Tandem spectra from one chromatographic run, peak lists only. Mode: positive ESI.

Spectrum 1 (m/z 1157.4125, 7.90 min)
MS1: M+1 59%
1157.406 100
1152.654 3
1152.382 3
1135.427 4
1095.615 3
1095.025 3
975.573 1
973.380 4
959.243 1
933.725 1
845.083 1
834.068 3
811.330 7
716.674 1
710.158 1
672.741 1
652.221 1
649.256 16
613.195 3
605.535 1
604.712 1
601.958 1
487.188 12
351.735 1
345.354 1
326.174 1
325.126 7
320.825 1
313.318 1
279.985 3
271.704 1
271.148 1
239.233 3
207.764 1
186.081 1
163.067 3

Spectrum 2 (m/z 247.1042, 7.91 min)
245.142 3
239.280 3
230.081 6
229.078 3
202.073 3
191.892 3
191.163 3
190.080 3
187.986 3
185.857 3
183.203 3
179.198 3
178.897 3
177.902 3
177.045 3
176.014 3
175.076 3
169.904 3
165.075 3
162.050 3
149.075 6
148.061 6
136.898 3
136.065 100
130.088 3
121.905 3
119.045 6
116.076 3
112.044 6
99.038 3
94.046 3
84.048 9
73.029 3
56.054 3
49.048 3
44.024 3

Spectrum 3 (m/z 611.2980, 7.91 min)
607.331 20
607.082 35
606.836 8
602.837 11
602.585 8
591.360 11
590.868 11
579.331 11
579.077 8
575.066 55
574.814 67
574.561 29
570.670 8
570.331 11
547.303 12
356.087 8
329.157 26
319.143 12
318.147 47
312.127 15
277.126 11
258.125 21
241.101 8
240.109 100
212.110 13
184.081 31
136.067 12
130.055 51
129.069 52
120.086 6
112.044 28
102.056 56
101.073 32
84.083 8
70.068 6
60.045 23

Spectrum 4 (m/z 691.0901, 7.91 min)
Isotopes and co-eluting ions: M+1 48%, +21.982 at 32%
691.090 24
662.732 12
662.406 12
611.838 18
611.602 12
611.334 18
607.345 12
606.822 12
603.665 12
590.868 12
579.321 12
579.074 12
575.073 18
574.824 24
574.595 12
570.808 12
547.313 12
527.980 12
525.068 6
507.281 6
367.158 6
353.022 6
329.157 12
318.145 12
258.129 6
240.109 12
227.115 6
226.174 6
184.079 100
177.038 6
173.092 6
153.137 6
130.055 12
129.076 12
86.096 12
46.987 12

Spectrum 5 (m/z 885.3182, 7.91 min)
688.849 16
671.822 16
669.922 16
652.788 16
637.372 16
629.622 16
616.778 16
614.173 33
613.184 100
611.599 16
609.321 16
602.833 16
601.082 16
574.574 33
564.045 16
562.431 16
550.154 16
518.285 16
493.215 16
484.146 16
460.318 16
453.352 16
386.165 16
381.086 16
356.156 16
312.818 16
297.218 16
289.126 16
249.119 33
227.876 16
217.141 16
184.085 33
146.059 16
117.110 16
104.053 33
86.094 16

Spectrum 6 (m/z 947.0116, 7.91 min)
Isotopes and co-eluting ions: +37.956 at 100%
842.890 50
832.161 50
823.585 50
810.429 50
803.439 50
795.329 50
787.047 50
786.523 100
769.553 100
751.012 50
745.399 50
726.005 50
724.385 50
717.295 50
661.148 50
637.730 50
524.475 50
473.280 50
467.555 50
413.341 50
393.443 50
374.299 50
368.137 50
341.983 50
310.161 50
308.110 50
250.127 50
245.732 50
240.981 50
237.101 50
204.092 50
196.812 50
192.200 50
185.830 50
171.156 50
155.920 50

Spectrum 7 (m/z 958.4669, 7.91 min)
929.478 100
885.398 50
885.176 50
884.432 50
881.246 50
859.533 50
849.239 50
842.886 50
840.986 50
830.540 50
815.285 50
803.749 50
800.645 50
796.479 50
715.576 50
706.952 50
677.839 50
619.164 100
566.541 50
560.942 50
558.797 50
535.989 50
474.898 100
343.033 50
336.091 50
314.924 50
307.797 50
303.116 50
296.344 50
294.133 50
288.169 50
249.132 50
231.055 50
222.931 50
204.086 100
86.097 100

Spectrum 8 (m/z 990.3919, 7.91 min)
958.955 19
958.659 19
958.407 19
958.281 19
958.085 10
956.567 10
947.145 10
947.007 10
946.882 10
936.462 10
920.839 10
870.623 10
834.137 10
826.895 10
815.362 10
811.325 19
773.277 10
745.541 10
737.520 10
649.231 29
637.169 10
548.309 10
520.139 10
504.221 10
498.309 10
487.188 100
478.984 10
478.255 10
473.873 10
451.161 10
365.424 10
358.187 10
325.131 82
259.110 10
225.899 10
208.831 10

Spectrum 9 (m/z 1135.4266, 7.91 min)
1016.751 16
1013.017 16
1010.308 16
990.479 33
958.655 16
958.529 16
958.420 16
958.298 33
953.887 16
945.861 16
915.707 16
838.599 16
811.317 33
710.671 16
689.864 16
681.451 16
649.238 66
613.170 16
589.564 16
584.103 16
581.911 16
569.338 16
502.493 16
487.178 100
483.163 16
478.784 16
478.166 16
359.028 16
350.376 16
336.895 16
325.121 96
318.027 16
301.266 33
290.171 16
243.918 16
169.017 16

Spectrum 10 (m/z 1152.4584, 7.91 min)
1135.427 30
974.379 2
973.353 36
811.305 60
775.268 3
650.255 2
649.245 89
613.230 3
488.184 2
487.188 100
451.167 2
325.126 86
289.098 3
163.068 13
85.030 3

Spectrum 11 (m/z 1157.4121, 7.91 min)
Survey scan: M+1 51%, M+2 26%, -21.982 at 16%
1157.415 100
1152.453 2
1135.460 3
1067.693 1
992.701 1
973.366 6
875.540 1
870.810 1
844.041 1
811.289 5
781.042 1
776.951 1
776.293 1
773.496 1
767.726 1
761.210 1
714.362 1
649.234 7
613.198 1
569.542 1
561.555 1
530.178 1
526.434 1
522.286 1
519.601 1
513.322 1
512.211 1
487.191 6
430.685 1
325.128 7
289.107 1
286.903 1
209.984 1
193.209 1
184.075 1
181.927 1

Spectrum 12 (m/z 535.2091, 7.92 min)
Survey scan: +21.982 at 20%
517.192 14
506.860 14
484.100 14
475.989 14
472.174 14
406.161 91
389.120 14
388.156 27
378.118 12
375.924 12
375.361 12
372.681 12
372.439 12
371.120 12
370.146 14
368.976 12
367.177 12
343.130 27
328.126 14
327.121 14
286.335 14
277.117 100
260.102 14
259.105 27
241.090 14
231.117 14
214.081 14
193.860 14
184.085 27
150.824 14
148.066 97
133.035 14
130.051 27
102.056 27
96.103 14
84.046 14

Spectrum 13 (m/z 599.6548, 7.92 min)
558.346 100
539.006 50
535.150 50
526.160 50
505.146 50
488.249 100
474.865 50
463.789 50
461.431 50
446.196 50
429.191 50
415.684 50
389.126 50
352.091 50
341.738 100
341.159 50
286.722 50
277.098 50
275.073 50
258.904 50
248.857 50
230.173 50
227.107 50
211.036 50
206.062 50
200.120 50
197.135 50
169.101 50
148.030 50
139.067 50
129.986 50
129.087 50
104.109 50
91.066 50
86.100 50
72.081 50

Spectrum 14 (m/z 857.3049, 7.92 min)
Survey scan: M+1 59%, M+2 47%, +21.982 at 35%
857.293 100
839.320 8
598.246 4
581.152 4
572.118 8
561.092 4
550.144 4
529.841 4
517.521 4
513.663 4
507.898 4
494.511 4
480.147 4
468.973 4
434.764 4
427.184 4
421.697 4
398.314 4
388.137 4
340.088 4
315.159 4
306.076 4
304.188 4
302.099 4
283.763 4
277.119 4
272.307 4
256.144 4
253.000 4
246.996 4
244.155 4
230.088 4
222.115 4
198.232 4
184.075 4
177.813 4

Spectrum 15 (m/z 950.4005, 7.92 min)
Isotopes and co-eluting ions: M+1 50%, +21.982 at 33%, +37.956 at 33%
950.388 100
932.411 21
857.334 41
839.271 21
834.965 10
831.379 10
821.936 10
821.682 10
799.238 10
797.375 10
754.578 10
754.354 10
732.137 10
711.390 10
705.476 10
703.425 10
668.573 10
613.167 10
612.012 10
528.212 21
508.047 21
463.662 10
423.194 10
419.167 10
410.409 10
399.684 10
387.785 10
374.778 10
366.155 10
356.811 10
347.879 10
301.669 10
291.694 10
213.243 10
204.084 10
184.073 10

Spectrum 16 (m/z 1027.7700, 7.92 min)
1011.939 36
1000.576 36
1000.202 100
950.752 18
950.448 27
950.262 18
945.917 18
944.746 18
939.303 18
929.988 18
902.411 18
862.321 27
861.751 18
843.107 18
842.911 36
842.703 45
842.527 18
842.311 18
842.115 18
830.439 18
790.331 18
789.344 18
788.333 27
712.361 18
702.598 18
509.502 18
455.263 18
428.923 18
303.091 18
199.113 18
184.083 18
174.064 27
154.984 18
146.067 18
70.070 18
52.936 18

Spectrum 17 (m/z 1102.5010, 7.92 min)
1102.496 100
1100.127 8
1074.141 8
1058.954 8
1052.890 12
1051.504 8
1028.138 8
1027.823 12
1027.674 16
1000.402 8
966.132 8
957.663 4
954.951 4
954.547 4
943.930 4
941.027 8
936.905 4
931.913 4
930.198 4
918.499 4
635.174 8
408.998 4
395.425 4
377.179 4
375.448 4
369.432 4
367.142 4
355.178 4
346.716 4
333.932 4
313.002 4
302.761 4
217.780 4
210.773 4
184.075 12
158.195 8

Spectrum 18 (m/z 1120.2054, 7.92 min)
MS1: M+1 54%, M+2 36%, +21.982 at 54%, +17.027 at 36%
1120.206 100
1103.355 19
1102.534 29
1102.076 19
1026.116 10
1022.212 10
1021.893 10
966.223 19
924.164 10
893.601 10
776.321 10
763.177 10
757.825 10
756.873 10
630.154 10
614.180 19
613.184 72
595.191 10
583.825 10
484.131 19
441.175 10
438.431 10
296.933 10
294.284 10
294.094 10
287.332 10
277.992 10
262.057 19
255.910 10
252.732 10
210.912 10
206.220 19
192.180 10
187.104 10
184.085 19
142.838 19

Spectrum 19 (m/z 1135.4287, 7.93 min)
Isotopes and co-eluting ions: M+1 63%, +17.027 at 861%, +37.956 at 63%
1120.615 50
1119.942 50
1099.130 50
1037.528 50
973.344 50
971.530 25
963.342 25
954.721 25
940.147 50
939.187 25
930.104 25
923.143 25
921.825 25
821.074 50
649.241 100
613.191 50
549.873 50
487.172 100
358.948 25
355.768 25
355.212 25
348.083 25
347.423 25
341.814 25
335.671 25
332.040 25
329.012 25
326.712 25
325.275 25
325.139 75
256.740 25
237.176 25
234.248 25
206.254 50
184.081 50
138.099 50

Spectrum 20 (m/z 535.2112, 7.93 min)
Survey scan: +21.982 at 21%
517.189 11
490.759 11
472.168 11
454.155 11
406.158 83
389.134 11
388.162 11
343.127 16
342.147 11
325.119 11
297.793 11
293.076 11
277.112 100
260.084 11
259.110 27
241.093 16
231.100 5
226.978 5
226.286 11
226.093 11
224.147 11
223.941 5
223.145 5
214.073 16
213.767 5
213.097 5
210.986 5
206.060 5
197.904 5
196.071 11
184.081 11
183.843 5
148.066 67
130.055 16
102.062 11
70.067 11

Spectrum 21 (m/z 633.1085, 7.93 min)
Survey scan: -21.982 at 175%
633.111 16
587.498 16
572.128 16
564.386 16
509.102 23
445.276 16
406.161 16
359.967 8
358.882 8
357.991 8
353.102 8
340.057 8
330.091 8
322.297 8
320.888 8
308.098 16
307.041 8
305.062 16
300.089 8
286.035 23
277.224 8
277.058 8
269.794 8
260.005 8
259.029 8
258.145 8
226.927 8
225.087 8
221.009 8
206.066 8
202.085 8
187.081 8
185.177 8
184.075 100
176.944 8
63.076 16

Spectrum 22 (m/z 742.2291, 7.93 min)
742.230 100
724.211 34
686.203 17
620.046 25
613.178 50
586.174 8
579.321 8
576.814 8
545.966 25
538.155 17
484.140 25
414.225 17
374.863 17
316.347 8
300.133 8
288.236 8
276.203 8
259.803 8
243.126 8
235.084 17
232.094 8
230.039 8
223.964 8
222.038 8
207.973 8
206.874 8
204.850 8
197.959 8
195.812 8
190.053 8
184.077 17
157.103 17
143.955 17
136.078 17
100.960 17
70.062 17

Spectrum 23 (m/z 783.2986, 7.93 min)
783.303 100
765.291 34
742.624 14
742.257 14
706.276 14
667.212 14
646.226 34
642.538 14
601.224 27
587.280 14
565.930 7
535.212 14
517.201 14
439.315 7
431.223 7
428.065 7
416.175 7
396.669 14
367.210 14
297.265 7
289.868 7
288.687 7
286.854 7
286.297 7
284.341 7
269.699 7
268.996 7
268.717 7
267.858 7
266.127 7
264.803 7
210.839 14
184.068 14
117.135 14
76.940 14
70.070 14

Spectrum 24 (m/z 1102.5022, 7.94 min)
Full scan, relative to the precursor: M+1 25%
1098.315 100
835.095 100
783.712 100
783.452 100
783.295 100
589.377 50
583.598 50
579.118 50
578.300 50
576.962 50
576.335 50
575.266 50
572.236 50
567.161 50
566.599 50
563.128 50
562.468 50
556.329 50
555.474 50
553.002 50
552.655 50
550.711 50
548.507 50
545.365 100
542.752 50
540.394 50
527.350 50
523.974 50
523.334 50
522.790 50
521.711 50
367.253 100
318.375 100
305.270 100
184.075 100
78.994 100

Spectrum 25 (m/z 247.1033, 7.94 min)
230.088 3
149.075 3
148.070 11
136.065 100
119.038 5
112.043 3
84.047 6
83.040 3
78.040 3
56.052 3

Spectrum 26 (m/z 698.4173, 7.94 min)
641.402 10
601.358 19
577.067 10
568.135 10
559.289 10
557.340 10
547.497 10
527.254 10
519.736 10
504.300 100
467.270 10
456.485 10
446.229 10
431.783 10
429.162 10
426.331 10
409.155 10
407.247 10
378.367 10
377.384 10
371.773 10
338.098 10
336.039 10
310.201 19
295.105 10
288.907 10
229.176 10
212.077 10
202.063 10
196.115 10
181.986 10
136.067 48
133.153 10
112.143 10
84.048 19
70.069 10

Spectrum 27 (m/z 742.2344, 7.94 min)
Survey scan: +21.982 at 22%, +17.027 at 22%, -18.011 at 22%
724.219 14
698.402 28
667.208 14
620.053 7
613.188 100
595.191 7
585.490 7
584.297 7
545.969 14
513.953 7
504.316 14
484.140 14
469.414 7
466.107 7
465.179 7
443.377 7
440.184 7
437.249 7
426.174 7
423.784 7
419.139 7
410.170 7
405.182 7
370.722 7
355.093 14
351.790 7
351.198 7
298.162 7
288.133 7
286.035 7
263.039 7
230.116 7
201.094 7
195.098 7
194.979 7
184.079 7

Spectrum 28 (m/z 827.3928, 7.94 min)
742.241 75
706.638 25
704.410 25
703.172 25
687.400 25
679.146 25
661.185 25
652.131 25
651.141 50
639.336 25
637.432 50
628.554 50
625.359 25
621.390 25
613.185 100
567.850 25
549.890 50
441.840 25
432.952 25
430.033 25
423.732 25
413.933 25
365.236 25
351.079 25
350.053 25
345.103 25
327.070 25
326.709 25
320.163 25
285.836 25
285.349 25
252.835 25
227.736 25
203.817 25
184.081 25
172.202 25

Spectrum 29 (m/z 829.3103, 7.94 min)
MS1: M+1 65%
829.314 100
827.413 9
811.302 21
777.363 9
737.154 9
612.872 4
609.817 4
584.797 4
517.205 27
516.681 9
485.437 4
484.270 4
483.417 4
482.827 4
481.549 4
472.174 9
462.277 4
454.256 4
445.858 4
443.034 4
437.761 4
437.232 4
406.147 9
295.105 21
293.976 4
284.708 4
277.124 4
271.130 4
269.909 4
259.099 9
258.138 4
257.888 4
210.765 4
209.169 4
204.072 4
102.055 9

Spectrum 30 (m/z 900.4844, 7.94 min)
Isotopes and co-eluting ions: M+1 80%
900.479 100
896.485 10
856.265 10
829.290 20
802.424 10
801.906 10
790.924 10
688.853 10
681.320 10
657.187 5
643.796 5
635.312 5
635.199 10
623.726 5
519.265 10
505.870 5
474.547 5
471.539 5
470.990 5
466.201 5
463.895 5
456.380 5
453.191 5
281.846 5
279.071 5
274.098 5
269.766 5
268.973 5
264.122 5
262.062 5
204.098 5
201.143 5
184.079 10
139.112 10
120.087 10
101.903 10

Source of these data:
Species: Homo sapiens
MS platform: ABI Sciex 6600 TripleTOF
Preparation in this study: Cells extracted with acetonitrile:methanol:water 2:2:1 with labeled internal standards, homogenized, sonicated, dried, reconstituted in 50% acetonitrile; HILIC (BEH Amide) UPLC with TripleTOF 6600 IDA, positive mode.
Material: breast cancer cells
Genotype: wild type
Strain: MCF-7
This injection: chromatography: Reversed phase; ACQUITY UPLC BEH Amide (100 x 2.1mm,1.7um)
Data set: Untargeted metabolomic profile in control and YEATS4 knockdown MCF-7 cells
